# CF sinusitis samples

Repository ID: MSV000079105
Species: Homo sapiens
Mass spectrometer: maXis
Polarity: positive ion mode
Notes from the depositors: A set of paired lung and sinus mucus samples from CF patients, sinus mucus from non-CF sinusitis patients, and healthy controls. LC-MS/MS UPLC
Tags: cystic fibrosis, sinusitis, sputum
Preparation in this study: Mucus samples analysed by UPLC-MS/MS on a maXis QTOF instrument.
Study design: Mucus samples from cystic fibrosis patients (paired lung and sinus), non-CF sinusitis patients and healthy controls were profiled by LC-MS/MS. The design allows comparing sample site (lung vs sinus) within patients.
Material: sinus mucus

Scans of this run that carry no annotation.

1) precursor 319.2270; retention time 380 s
strong (>30%): 104.959 125.006 180.928 194.907 201.944 216.887 229.112 232.935 234.937 235.885 251.122 251.911 252.951 263.918 265.028 272.057 279.909 290.893 296.914 298.914 299.905 311.896

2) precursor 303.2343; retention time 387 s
strong (>30%): 93.073 105.072 112.993 117.070 119.086 121.101 123.115 129.070 131.086 136.932 139.030 141.072 143.088 145.102 161.130 162.945 169.102 183.121 185.136 201.127 210.972 215.183

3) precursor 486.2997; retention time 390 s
strong (>30%): 176.993 220.944 222.966 383.152 419.182 434.858 437.191 443.256
medium (5-30%): 365.149 368.873 372.164 372.871 386.865 388.825 398.857 409.854 410.906 418.786 420.212 425.336 444.292 445.263

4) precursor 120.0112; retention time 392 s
strong (>30%): 89.040 105.069 106.067
weak (<5%): 100.902

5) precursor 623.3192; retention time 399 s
strong (>30%): 203.056 265.008 283.021 284.021 341.304 342.307 357.053 443.256 444.262 569.049 623.324
medium (5-30%): 120.967 176.995 290.011 381.278 383.311 407.203 438.814 478.011 479.030 490.777 544.783

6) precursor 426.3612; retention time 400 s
strong (>30%): 85.030 121.103 125.100 130.081 144.099 145.064 180.957 181.169 184.071 193.158 196.913 207.993 244.913 252.904 263.146 295.835 296.869 330.105 331.223 340.197 355.860 426.364

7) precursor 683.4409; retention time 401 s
strong (>30%): 683.445
medium (5-30%): 143.084 159.067 290.957 292.228 326.021 333.135 337.274 428.227 438.209 459.847 475.217 518.264 528.289 540.763 544.769 550.773 558.770 583.188 639.289 640.292 644.014

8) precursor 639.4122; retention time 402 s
strong (>30%): 639.410
medium (5-30%): 108.949 134.102 167.105 184.073 194.913 268.053 268.083 288.079 308.049 318.014 339.089 387.856 407.818 434.426 473.012 476.837 477.250 491.789 532.768 615.691 618.712

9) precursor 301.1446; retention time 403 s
strong (>30%): 136.931 157.015 164.936 190.902 192.956 194.912 218.919 221.029 223.912 231.900 231.928 236.897 239.940 248.946 267.923 274.890 282.887 282.924
medium (5-30%): 158.931 230.933 236.925 238.908

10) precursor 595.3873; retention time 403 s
strong (>30%): 595.387
medium (5-30%): 184.077 249.114 394.817 396.876 447.861 449.813 473.778 475.860 490.978 506.229 511.009 529.891
weak (<5%): 229.139 310.180 324.908 384.840 392.889 478.843 492.840 528.806 560.766

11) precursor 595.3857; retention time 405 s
strong (>30%): 595.387
medium (5-30%): 502.323 526.286
weak (<5%): 156.071 184.077 185.082 185.990 205.084 238.963 418.851 420.201 437.780 461.222 466.473 468.797 486.775 500.821 503.050 506.231 515.305 523.069 527.512

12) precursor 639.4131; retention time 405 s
strong (>30%): 639.413
medium (5-30%): 184.073 196.071 216.980 260.017 341.284 358.286 382.863 388.813 434.290 463.811 468.224 477.254 481.804 494.817 520.281 527.292 528.774 542.240 559.777 564.742 570.388

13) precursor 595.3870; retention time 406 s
strong (>30%): 595.384
medium (5-30%): 104.106 133.106 144.078 167.981 184.071 209.989 226.963 265.174 310.289 437.664 454.807 455.657 465.231 466.245 474.823 476.824 526.300 527.278 527.302 541.179 548.142

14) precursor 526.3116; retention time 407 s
strong (>30%): 184.075
medium (5-30%): 125.001 185.078 186.079 292.902 341.306 342.311 354.291 417.025 465.236
weak (<5%): 104.107 121.064 155.016 166.065 216.985 306.988 330.926 414.837 426.984 493.052 507.398 524.292

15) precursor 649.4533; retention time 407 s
strong (>30%): 649.454
medium (5-30%): 148.096 230.119 251.128 270.176 293.250 299.327 308.060 379.281 389.873 414.375 454.850 461.235 486.292 494.016 497.149 503.698 524.558 545.187 561.761 577.928 589.767

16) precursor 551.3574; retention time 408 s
strong (>30%): 551.357
medium (5-30%): 122.071 146.981 161.122 195.010 233.133 238.038 310.888 312.111 335.219 386.842 416.813 420.111 432.090 442.478 444.968 461.290 468.099 473.185 490.779 504.202 533.392

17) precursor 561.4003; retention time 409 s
strong (>30%): 561.401
medium (5-30%): 107.967 144.002 163.113 177.117 187.124 210.128 250.114 250.964 288.914 355.128 361.253 370.879 424.844 452.832 480.477 485.279 488.832 494.282 494.764 504.305 525.365

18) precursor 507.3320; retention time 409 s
strong (>30%): 507.332
medium (5-30%): 176.993 184.076 195.005 200.104 289.002 308.304 332.869 345.662 352.863 360.274 381.307 385.832 396.824 433.846 438.214 445.283 445.539 452.815 461.263 462.263 475.295

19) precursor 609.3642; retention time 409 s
strong (>30%): 609.373
medium (5-30%): 104.102 184.079 338.269 360.897 370.381 404.857 436.249 437.193 439.794 456.086 474.827 478.769 494.795 496.745 496.838 530.831 551.343 552.194 553.766 606.439 607.364

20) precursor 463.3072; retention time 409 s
strong (>30%): 463.309
medium (5-30%): 120.078 185.087 199.106 205.030 243.129 253.027 283.278 294.915 309.173 339.228 348.216 350.892 355.136 359.289 364.874 364.943 377.125 380.825 410.398 415.185 426.215

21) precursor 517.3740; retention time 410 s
strong (>30%): 517.377
medium (5-30%): 163.009 252.980 264.096 270.303 341.921 344.335 347.103 358.237 360.852 377.876 384.863 386.849 395.074 399.123 410.850 422.848 444.867 457.268 463.327 474.213 494.839

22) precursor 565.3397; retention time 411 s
strong (>30%): 271.320 565.340
medium (5-30%): 184.076 210.971 232.125 253.116 262.930 270.321 386.979 399.286 402.849 405.278 412.788 427.202 434.883 454.837 474.415 477.219 490.303 552.587 562.420 563.361

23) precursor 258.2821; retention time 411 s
strong (>30%): 130.015 137.932 158.929 161.010 165.924 170.090 170.927 173.953 182.979 198.920 200.927 210.113 216.929 218.937 235.930 236.950 238.939 242.921 250.945 254.961 255.131
medium (5-30%): 217.927

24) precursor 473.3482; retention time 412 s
strong (>30%): 473.348
medium (5-30%): 173.080 270.323 273.157 273.187 292.906 296.914 317.007 319.044 321.369 322.344 352.784 361.870 366.865 367.166 369.217 373.413 385.363 388.880 409.165 435.227 455.402

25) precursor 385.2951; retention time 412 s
strong (>30%): 385.295
medium (5-30%): 109.103 119.016 121.105 131.084 199.069 201.062 208.881 214.915 229.105 254.984 276.894 280.935 282.863 282.950 283.141 283.815 285.178 295.195 321.212 327.891 383.245

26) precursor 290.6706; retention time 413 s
strong (>30%): 104.107 112.989 136.933 149.015 155.920 162.920 166.070 166.977 167.041 184.073 201.948 204.936 210.966 224.113 224.904 240.094 249.950 258.051 267.184 271.037 278.864 289.127

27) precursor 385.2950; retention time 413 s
strong (>30%): 385.299
medium (5-30%): 135.047 154.937 163.027 180.961 204.039 211.159 217.096 231.849 268.301 269.767 278.280 280.815 281.750 282.686 284.345 284.875 312.297 318.884 331.223 341.251 367.910

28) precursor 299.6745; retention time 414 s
strong (>30%): 104.109 184.075
medium (5-30%): 112.992 125.095 131.003 154.945 155.079 158.034 158.157 162.947 181.027 187.930 192.958 194.909 210.966 212.924 244.935 249.139 252.901 255.092 262.894 291.178

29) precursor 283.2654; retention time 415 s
strong (>30%): 95.084 121.103 123.122 135.114 153.134 184.076
medium (5-30%): 107.088 114.952 114.997 116.032 118.920 124.997 135.927 136.117 143.146 149.027 163.144 177.162 184.976 220.893 232.962 261.918

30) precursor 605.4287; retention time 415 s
strong (>30%): 171.148 514.149 605.425
medium (5-30%): 104.107 121.103 139.117 193.094 195.038 195.180 248.238 265.260 284.264 298.236 337.003 337.998 356.315 477.222 485.270 537.662 559.316 566.782 586.321
